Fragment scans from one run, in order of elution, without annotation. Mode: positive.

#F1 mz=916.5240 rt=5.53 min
327.2901 57
613.5206 999
857.4472 176
873.5513 149
878.5739 41
879.5790 76
880.5834 41
882.5806 102
890.5779 144
900.5552 48
901.5581 85
902.5584 43
916.5272 966

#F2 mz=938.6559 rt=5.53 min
184.0735 80
613.5195 57
857.4526 58
879.5765 122
880.5773 999
916.5286 260

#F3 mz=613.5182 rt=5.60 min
149.0239 45
327.0791 288
383.1399 468
439.2039 999
447.3564 54
495.2635 532
551.3293 916
613.5173 204

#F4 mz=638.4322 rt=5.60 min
88.1130 186
271.2057 49
279.1144 38
327.0794 132
327.2879 41
335.1713 35
383.1405 247
439.2022 648
447.3486 32
453.1210 49
495.2643 407
509.1858 190
551.3277 652
565.2487 134
613.5172 301
621.3101 999
638.4340 594

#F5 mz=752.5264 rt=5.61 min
184.0740 372
383.1329 42
439.2021 95
495.2728 64
509.1849 92
551.3311 113
565.2509 84
569.4600 31
613.5206 79
621.3105 474
623.4993 489
638.3350 90
638.4348 187
693.4475 46
715.5755 287
735.4793 52
735.5200 31
750.5641 999
752.5263 758

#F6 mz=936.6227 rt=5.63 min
184.0735 35
695.5029 73
717.4811 95
751.5659 701
841.4805 77
842.5807 999
878.5698 352
900.5557 453

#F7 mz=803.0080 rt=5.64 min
203.1427 40
219.1743 999
220.1774 675
221.1807 78
729.4673 32
780.5570 235
785.5308 195
786.5340 139

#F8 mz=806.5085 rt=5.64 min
184.0733 573
185.0764 110
186.0779 35
203.1426 56
219.1744 999
220.1775 600
221.1801 114
370.1726 47
588.3405 48
785.5292 101
786.5330 91
802.5574 499
803.5593 489

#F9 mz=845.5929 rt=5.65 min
184.0738 412
830.5737 999
845.5902 147

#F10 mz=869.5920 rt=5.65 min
184.0718 70
695.5078 71
806.5560 71
806.5847 39
830.5724 999
845.5914 255
864.5510 125
864.6223 33
869.6044 38

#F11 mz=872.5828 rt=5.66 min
88.1134 18
89.0723 19
184.0732 137
695.5046 42
806.5663 65
830.5671 541
845.5901 150
864.5588 90
869.5851 56
872.5847 999

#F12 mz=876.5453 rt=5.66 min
184.0732 78
693.4835 93
817.4855 76
830.5663 257
845.5937 70
872.5890 999
876.5533 753

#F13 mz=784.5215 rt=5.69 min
184.0730 126
219.1744 374
577.5203 285
599.5034 61
621.4910 999
704.5787 141
718.5898 42
756.5581 603
762.5162 923

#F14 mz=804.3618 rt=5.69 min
184.0739 863
219.1757 223
220.1786 248
221.1814 107
621.4842 54
756.5556 41
762.5125 56
784.5712 35
787.5375 120
792.5587 999
801.9870 51

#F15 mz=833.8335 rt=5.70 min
184.0742 294
219.1748 46
220.1783 48
792.5584 36
804.5601 999

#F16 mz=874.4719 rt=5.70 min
717.4872 243
804.5499 182
815.4666 92
833.5854 56
852.5522 235
858.5114 999
874.4761 61

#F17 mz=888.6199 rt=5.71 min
184.0738 192
830.5715 209
880.5892 999
888.6124 93

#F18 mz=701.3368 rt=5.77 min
59.0645 34
119.0847 32
119.0931 145
120.0910 48
133.0816 89
184.0760 999
354.9476 55
415.3391 30
549.3983 173
683.5607 116
701.3325 107

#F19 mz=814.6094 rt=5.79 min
184.0740 57
386.2772 34
542.4879 248
629.5413 69
666.4828 402
671.5042 63
672.5066 114
673.5112 939
725.5585 999
756.5552 375

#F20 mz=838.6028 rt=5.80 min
651.5358 241
652.5397 346
653.5414 999
697.5196 309
780.5549 47

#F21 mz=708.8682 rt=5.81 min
124.9999 34
184.0735 999
185.0764 121
186.0781 59
706.5403 419

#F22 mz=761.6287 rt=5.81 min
184.0732 283
311.2591 87
597.4885 762
703.5758 699
706.5389 39
708.5446 380
720.5330 36
738.5246 999

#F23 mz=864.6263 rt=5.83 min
184.0735 74
341.3039 43
385.2740 40
521.5153 35
522.5143 44
627.5345 578
647.5059 58
651.5324 181
671.5046 754
679.5588 48
806.5691 394
812.5302 999
846.6224 112

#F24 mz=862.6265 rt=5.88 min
184.0727 79
520.5089 36
673.5159 32
677.5510 422
844.6176 41
858.5911 999

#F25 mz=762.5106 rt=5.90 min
184.0738 456
577.5193 104
621.4878 124
756.5563 999
762.5164 217

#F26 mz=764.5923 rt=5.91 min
184.0737 302
337.2754 54
577.5195 166
621.4905 232
623.5038 671
706.5394 999
756.5570 624
762.5147 249
762.5988 122

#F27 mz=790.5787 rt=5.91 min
184.0732 403
337.2753 69
369.3521 302
404.3900 128
577.5206 56
579.5316 31
605.5410 172
621.4878 71
623.5035 772
647.5101 41
648.5036 33
649.5095 408
706.5390 941
732.5536 626
756.5540 300
762.5108 91
762.5892 59
764.5427 999

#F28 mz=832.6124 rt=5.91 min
184.0730 227
369.3517 66
404.3899 15
604.5436 7
605.5393 33
623.5010 63
647.5155 7
648.5091 11
649.5084 95
706.5369 82
732.5548 152
756.5528 25
762.5071 8
764.5330 105
790.5591 185
832.6002 999

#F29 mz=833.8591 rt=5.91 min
184.0736 999
185.0760 58
369.3539 42
605.5444 33
623.5068 64
649.5142 131
706.5363 112
732.5549 231
764.5253 94
764.5743 36
790.5325 142
790.5779 133

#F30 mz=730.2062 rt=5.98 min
184.0729 999
185.0758 132
336.2299 44
361.2743 104
369.3524 466
555.4761 37
581.2433 68
637.3052 188
654.3341 38
696.5004 217

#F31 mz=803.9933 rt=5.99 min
184.0738 84
369.3541 36
603.5364 999
730.5944 530
734.5663 244
775.5569 78
792.5775 134

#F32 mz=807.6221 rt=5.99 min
86.0978 40
125.0001 88
184.0730 999
184.8568 76
184.9639 50
185.0751 437
496.3397 30
497.3449 39
603.5377 39
624.5051 33
730.5967 34
805.0035 286

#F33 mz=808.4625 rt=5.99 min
125.0000 44
184.0730 999
185.0758 417
186.0775 173
806.0046 105

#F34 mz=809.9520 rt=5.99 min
124.9995 36
184.0734 999
185.0765 349
186.0778 183

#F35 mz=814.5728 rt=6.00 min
341.3074 145
627.5378 959
628.5375 106
629.5413 537
673.5186 999
806.5684 73
812.5492 246

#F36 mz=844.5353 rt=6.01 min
184.0732 286
185.0765 40
207.9966 65
627.5403 165
628.5438 89
629.5391 304
649.5178 165
673.5187 876
747.4882 37
785.4565 121
806.5643 48
814.5461 591
822.5991 976
834.5385 390
834.5895 999
844.5258 756

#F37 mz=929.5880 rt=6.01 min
184.0737 120
627.5263 37
627.5516 32
628.5375 63
629.5410 236
649.5250 81
673.5178 556
785.4589 134
814.5422 437
822.6070 534
834.5399 304
834.5969 514
844.5252 999

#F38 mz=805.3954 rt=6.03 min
184.0732 422
185.0767 42
705.5918 71
706.5125 37
706.5922 999

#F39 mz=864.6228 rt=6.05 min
184.0732 105
385.2740 35
645.4891 44
723.5353 971
769.4837 49
806.5709 999
828.5565 132

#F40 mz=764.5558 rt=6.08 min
184.0737 367
339.2903 54
623.5042 999
717.5941 46

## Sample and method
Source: Mus musculus
Time: 1 year old
Genotype: Abca1/Abcg1 double knockout, cone specific
Material: retinal tissue
Title: Metabolomics Workbench ST000682 - GNPS - Retinal tissue knockout to study efflux of cholesterol (AGCA1/G1 double KO - TY and LysM cre) - part II
